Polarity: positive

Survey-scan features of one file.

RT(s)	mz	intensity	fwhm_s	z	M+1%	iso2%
319	463.129	5.3e2	4	1	27	-
320	214.187	1.9e2	4	1	16	-
320	845.215	1.2e2	5	1	47	20
321	191.150	6.9e1	3	-	-	-
325	520.239	7.0e1	7	1	32	-
328	659.207	1.2e2	4	-	-	-
329	744.220	1.2e2	4	-	-	-
330	831.235	6.8e2	4	1	43	14
330	493.137	1.2e3	4	1	27	6
330	331.088	1.1e2	6	-	-	-
331	719.224	1.1e3	4	1	37	13
331	754.263	1.7e2	2	-	-	-
331	755.257	7.1e1	3	-	-	-
332	689.211	1.4e3	4	1	36	11
332	515.159	3.3e2	4	1	36	-
332	671.201	7.1e1	6	1	50	-
333	801.233	1.4e2	4	1	47	-
334	557.171	1.2e2	4	-	-	-
337	659.201	1.7e2	4	1	40	-
337	141.964	8.5e1	23	-	-	-
338	719.224	2.8e2	4	-	-	-
338	599.314	1.2e2	4	-	-	-
340	801.228	5.7e2	3	1	39	-
341	567.178	1.6e2	4	-	-	-
342	493.136	7.8e1	3	-	-	-
342	689.211	1.6e3	4	1	36	11
343	773.271	8.0e1	3	-	-	-
344	771.217	1.3e2	3	1	41	-
345	331.087	8.0e1	5	-	-	-
346	411.045	4.8e2	4	1	22	-
347	579.139	2.5e2	6	1	30	-
349	557.170	5.2e2	4	1	25	-
353	139.043	6.5e1	5	-	-	-
358	687.195	7.0e1	5	-	-	-
358	1461.381	8.6e1	4	-	-	-
359	141.964	8.2e1	23	-	-	-
362	699.195	2.5e2	4	1	41	-
363	659.203	8.0e1	6	1	54	-
366	671.213	6.6e1	5	-	-	-
367	629.142	8.4e1	4	1	34	-
